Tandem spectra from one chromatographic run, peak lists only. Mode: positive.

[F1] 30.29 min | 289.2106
124.104 8%
127.170 12%
129.063 2%
136.014 10%
149.123 4%
152.868 3%
161.103 7%
175.030 21%
201.017 6%
205.145 3%
219.164 5%
228.954 12%
231.188 4%
232.277 11%
233.180 10%
247.076 31%
271.262 100%
272.169 8%

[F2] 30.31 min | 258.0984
131.960 1%
137.900 1%
154.941 1%
178.975 1%
186.208 1%
203.773 1%
258.099 100%

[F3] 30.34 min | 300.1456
81.098 5%
93.080 5%
100.108 6%
103.978 4%
105.917 4%
111.111 3%
111.851 15%
125.161 3%
140.127 7%
156.097 22%
168.158 3%
184.173 12%
200.101 10%
212.110 5%
222.242 10%
225.247 6%
239.054 13%
240.113 45%
241.229 7%
243.268 6%
256.174 4%
258.238 12%
270.237 4%
272.278 31%
279.937 3%
282.299 70%
283.169 100%
283.963 4%

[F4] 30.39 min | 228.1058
111.042 4%
121.090 5%
124.018 3%
127.013 3%
135.095 3%
151.193 3%
152.090 5%
157.087 8%
168.214 6%
170.089 10%
175.084 12%
182.078 31%
184.180 4%
186.991 100%
192.224 28%
193.063 8%
209.174 5%
210.112 27%
211.148 44%

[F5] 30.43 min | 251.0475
81.114 16%
109.136 12%
133.088 61%
134.173 100%
137.143 5%
139.042 13%
149.173 6%
153.134 9%
155.138 16%
175.131 15%
177.120 6%
179.170 4%
192.025 2%
193.146 8%
195.163 4%
205.175 5%
215.276 8%
222.072 13%
223.010 5%
233.123 71%
233.924 3%

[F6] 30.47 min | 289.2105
71.041 16%
106.103 12%
109.149 14%
135.117 14%
140.960 5%
145.007 7%
159.074 3%
163.209 16%
175.120 22%
179.196 7%
197.054 19%
203.120 5%
211.130 20%
213.089 27%
227.958 23%
229.106 34%
231.197 4%
244.205 10%
245.210 14%
253.241 13%
271.205 100%
272.201 49%

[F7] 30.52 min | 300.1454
98.125 3%
109.142 3%
132.084 4%
153.113 13%
160.108 7%
185.995 3%
189.233 3%
198.138 6%
213.034 2%
222.132 2%
222.979 8%
240.164 25%
244.187 5%
255.279 9%
258.118 31%
264.267 6%
281.287 6%
282.254 33%
283.163 100%
284.123 5%

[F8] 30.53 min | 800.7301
187.107 6%
203.013 2%
274.011 9%
285.269 2%
350.264 5%
369.266 100%
403.318 4%
547.504 3%
610.640 5%
634.340 6%
638.688 9%
646.495 9%
782.316 3%
783.640 32%
785.774 9%

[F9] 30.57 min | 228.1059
86.993 2%
97.022 3%
102.118 3%
116.069 10%
126.156 4%
139.119 3%
140.147 3%
147.126 14%
155.093 4%
163.179 4%
168.086 6%
170.213 9%
175.171 11%
182.163 14%
184.124 2%
186.165 23%
186.966 100%
191.176 3%
193.123 10%
209.110 7%
210.135 24%
211.011 95%

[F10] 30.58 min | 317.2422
88.065 9%
95.133 4%
105.968 10%
121.005 13%
132.071 15%
169.133 3%
188.131 6%
190.113 8%
195.158 7%
203.066 13%
211.141 14%
216.218 10%
217.052 12%
219.210 10%
221.243 11%
234.165 7%
239.061 5%
246.109 10%
247.194 6%
257.066 7%
258.308 23%
259.271 5%
260.992 19%
271.236 72%
273.152 10%
275.193 5%
281.275 4%
282.130 8%
299.275 100%
300.138 56%

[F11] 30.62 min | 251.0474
95.095 3%
109.100 7%
117.120 4%
119.097 31%
132.147 46%
136.098 4%
162.080 3%
169.992 3%
181.211 4%
187.204 2%
205.080 15%
208.204 5%
209.158 4%
215.268 10%
223.202 5%
233.244 100%
234.248 5%

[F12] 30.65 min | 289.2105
87.065 9%
107.037 9%
155.024 11%
155.998 3%
175.056 18%
201.145 11%
216.065 12%
228.954 38%
232.147 20%
243.029 4%
245.178 4%
246.102 39%
261.289 24%
271.279 100%
272.290 18%
284.108 8%

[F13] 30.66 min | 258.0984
129.832 1%
176.094 1%
189.939 1%
248.276 1%
258.098 100%

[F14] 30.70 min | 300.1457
82.983 2%
89.103 7%
122.036 7%
138.180 3%
144.864 3%
168.116 3%
182.116 3%
184.190 2%
186.000 7%
200.249 6%
218.108 7%
223.115 3%
229.288 9%
231.178 2%
240.076 25%
241.033 2%
243.289 11%
264.290 6%
271.296 2%
281.339 5%
282.229 77%
283.203 100%

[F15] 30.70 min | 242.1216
106.065 2%
217.797 1%
242.122 100%

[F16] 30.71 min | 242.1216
111.104 24%
116.019 10%
153.972 5%
160.130 12%
164.987 13%
168.108 14%
182.006 97%
182.962 25%
186.057 7%
199.111 6%
199.966 15%
206.182 9%
208.244 3%
224.204 40%
225.254 100%
236.085 8%

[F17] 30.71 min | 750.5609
384.424 98%
403.839 33%
530.460 91%
609.481 75%
615.025 38%
619.775 25%
626.805 63%
663.641 36%
664.694 42%
674.642 100%
714.793 100%
722.866 49%
732.020 89%
733.392 63%

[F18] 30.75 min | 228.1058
112.139 4%
124.035 2%
129.086 3%
133.127 3%
151.157 13%
155.146 5%
157.941 4%
167.171 6%
169.018 5%
170.058 9%
172.080 5%
182.210 13%
184.800 6%
185.994 9%
187.002 100%
192.142 19%
193.217 19%
209.242 3%
210.242 63%
211.085 49%

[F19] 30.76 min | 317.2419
102.106 31%
148.003 4%
153.198 6%
159.077 28%
169.110 5%
191.227 20%
215.269 13%
218.964 9%
225.252 4%
235.258 3%
240.163 4%
241.186 5%
255.226 5%
257.235 40%
260.966 10%
271.204 23%
275.005 9%
281.317 10%
289.164 19%
299.282 100%
300.364 30%
301.012 13%

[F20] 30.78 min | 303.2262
103.088 6%
109.094 8%
111.861 4%
137.011 3%
148.931 18%
161.175 5%
173.113 8%
175.186 5%
177.164 7%
179.104 4%
190.026 3%
193.182 5%
197.092 7%
199.229 5%
225.114 27%
241.180 12%
243.091 5%
245.027 19%
261.088 3%
267.223 15%
275.294 18%
276.124 5%
285.177 100%
286.129 20%
287.139 5%

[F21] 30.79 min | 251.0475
59.066 4%
88.923 2%
95.097 5%
98.986 3%
115.044 5%
117.050 7%
119.135 27%
129.163 8%
132.137 100%
134.179 73%
135.045 2%
145.082 13%
148.992 2%
153.161 3%
169.082 7%
175.070 9%
177.144 8%
179.146 4%
183.069 9%
191.217 9%
205.136 26%
209.160 16%
215.053 19%
221.927 5%
232.255 5%
233.223 71%
234.139 11%

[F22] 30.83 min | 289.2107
89.042 7%
95.019 7%
107.053 3%
112.134 5%
121.085 9%
133.068 6%
145.175 6%
148.172 7%
157.163 4%
163.183 17%
171.005 5%
175.004 3%
183.109 4%
189.104 10%
210.851 5%
215.089 13%
227.284 16%
229.028 16%
230.129 6%
231.119 5%
232.166 11%
233.192 7%
243.184 4%
261.188 16%
271.218 100%
272.290 9%

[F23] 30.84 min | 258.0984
151.053 1%
182.971 1%
205.915 1%
256.252 1%
258.098 100%

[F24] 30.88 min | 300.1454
85.054 9%
105.118 3%
171.137 6%
189.121 4%
190.162 4%
199.177 14%
200.047 9%
207.231 3%
226.188 4%
237.281 8%
238.228 2%
240.020 12%
243.226 4%
245.979 2%
253.247 7%
258.139 7%
264.158 13%
265.214 10%
282.269 49%
283.227 100%

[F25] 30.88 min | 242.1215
104.144 7%
137.166 10%
153.908 16%
172.178 10%
182.135 74%
183.116 18%
196.116 12%
198.096 12%
206.124 19%
207.093 4%
210.148 12%
224.124 100%
225.165 59%

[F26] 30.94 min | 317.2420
91.108 3%
107.071 3%
137.129 6%
151.158 5%
155.087 6%
177.169 2%
188.191 12%
194.118 6%
197.157 7%
199.199 9%
205.119 17%
215.193 2%
231.173 4%
239.106 10%
241.264 7%
243.270 9%
253.221 4%
258.995 8%
261.189 26%
271.236 9%
275.304 8%
276.235 5%
280.998 18%
299.303 100%
300.164 25%

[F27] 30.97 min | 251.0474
71.103 4%
77.096 13%
92.989 6%
113.070 49%
117.079 18%
118.110 36%
119.125 49%
127.024 12%
132.135 100%
134.144 38%
135.142 3%
137.149 5%
138.042 10%
143.154 3%
149.158 4%
153.046 3%
155.091 18%
162.838 2%
173.171 4%
175.225 30%
177.092 5%
187.163 3%
192.097 19%
193.191 17%
205.219 31%
206.068 3%
207.116 6%
209.144 45%
215.229 62%
220.191 22%
223.131 23%
232.249 12%
233.148 68%

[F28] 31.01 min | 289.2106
88.914 16%
103.111 19%
135.101 9%
147.177 8%
157.006 7%
161.075 16%
166.203 29%
175.166 7%
195.183 6%
197.109 26%
205.017 15%
216.051 10%
221.089 4%
227.196 6%
228.034 34%
229.119 37%
230.922 13%
233.287 6%
246.217 9%
247.008 14%
271.224 100%
272.174 9%
281.053 3%

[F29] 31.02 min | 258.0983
125.114 1%
130.174 1%
158.185 1%
162.985 1%
241.944 1%
258.098 100%

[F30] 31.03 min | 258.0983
85.015 9%
121.053 3%
130.114 8%
132.068 4%
154.065 10%
159.097 10%
186.112 5%
194.171 5%
198.134 4%
199.123 7%
212.204 16%
216.206 14%
217.913 9%
220.760 12%
222.251 6%
239.110 9%
240.266 100%
241.171 96%

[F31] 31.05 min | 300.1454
85.090 2%
100.900 2%
135.165 10%
150.003 3%
151.196 5%
170.193 13%
179.164 4%
198.070 2%
199.098 4%
200.158 5%
201.842 7%
206.244 2%
208.074 3%
211.162 3%
215.166 3%
221.204 2%
226.194 9%
240.196 24%
241.187 22%
242.275 3%
254.269 9%
265.280 14%
271.123 6%
272.323 10%
281.001 4%
282.354 100%
283.117 99%

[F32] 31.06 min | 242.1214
101.073 10%
112.109 6%
116.998 3%
153.196 12%
165.104 9%
178.192 16%
182.062 64%
183.140 27%
184.026 8%
186.214 3%
189.106 9%
200.057 32%
207.031 30%
214.133 6%
224.256 74%
225.265 100%

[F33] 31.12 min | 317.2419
88.879 6%
93.075 12%
116.837 5%
132.963 15%
150.041 12%
157.025 14%
159.080 17%
181.043 11%
183.154 22%
189.153 12%
190.126 7%
191.187 7%
199.109 53%
201.056 14%
204.045 9%
215.151 19%
221.188 34%
235.208 10%
239.170 23%
258.082 24%
260.917 16%
272.131 16%
274.192 6%
280.965 22%
282.118 5%
289.220 8%
299.229 100%
300.260 87%

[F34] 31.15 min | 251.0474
89.075 3%
95.013 3%
107.026 4%
113.069 6%
118.117 30%
119.116 21%
120.073 18%
123.063 5%
127.079 3%
132.156 45%
133.091 100%
134.153 43%
141.101 12%
167.170 3%
175.033 17%
190.978 10%
192.123 10%
195.221 5%
205.224 13%
209.182 10%
209.939 3%
215.172 11%
223.144 8%
233.170 40%
234.212 8%
236.114 14%

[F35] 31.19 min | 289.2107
88.121 58%
129.037 5%
137.080 20%
141.045 5%
155.961 14%
166.118 9%
167.133 27%
169.062 30%
174.928 28%
189.027 7%
191.219 9%
196.956 22%
200.203 10%
200.954 21%
211.241 46%
219.131 24%
229.048 46%
231.188 100%
233.100 16%
243.130 4%
247.102 15%
253.182 26%
259.029 12%
271.115 81%
272.171 57%

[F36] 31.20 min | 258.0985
147.044 1%
153.894 1%
166.968 1%
203.229 1%
206.011 1%
258.098 100%

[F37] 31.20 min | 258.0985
123.039 13%
194.911 13%
198.226 7%
199.193 9%
199.899 5%
201.076 10%
212.059 8%
213.235 2%
214.204 8%
216.148 3%
226.282 16%
231.042 17%
240.265 76%
241.155 100%

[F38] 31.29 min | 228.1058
99.078 2%
112.046 3%
144.190 6%
151.169 4%
167.085 4%
168.078 18%
170.088 10%
175.128 4%
182.096 17%
186.234 11%
186.977 100%
193.214 16%
209.149 9%
210.134 25%
211.038 56%

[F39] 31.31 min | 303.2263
102.060 51%
113.056 4%
117.004 13%
123.154 12%
129.027 4%
147.145 9%
173.112 12%
180.995 11%
189.182 14%
197.139 11%
198.995 5%
200.095 5%
205.182 11%
211.170 7%
212.820 20%
215.105 7%
217.224 4%
219.139 6%
228.954 10%
233.251 13%
247.077 9%
257.285 17%
260.952 5%
267.273 19%
274.984 6%
285.182 100%
286.206 7%

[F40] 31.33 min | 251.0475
55.025 2%
102.041 11%
117.147 42%
118.029 5%
119.134 34%
123.079 8%
132.156 93%
133.059 100%
134.111 63%
137.167 2%
141.146 4%
148.064 8%
169.122 14%
175.207 15%
177.081 7%
178.915 5%
187.228 5%
191.222 31%
192.033 4%
192.969 21%
195.119 16%
205.068 24%
209.027 21%
215.243 21%
221.989 7%
233.275 92%
234.118 2%

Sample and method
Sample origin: Homo sapiens
Acquired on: LTQ Orbitrap Velos
Study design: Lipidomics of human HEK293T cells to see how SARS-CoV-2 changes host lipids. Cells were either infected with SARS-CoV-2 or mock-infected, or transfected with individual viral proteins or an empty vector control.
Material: cells
Treatment: SARS-CoV-2 infection (USA-WA1/2020)
Strain: HEK293T-ACE2
Project: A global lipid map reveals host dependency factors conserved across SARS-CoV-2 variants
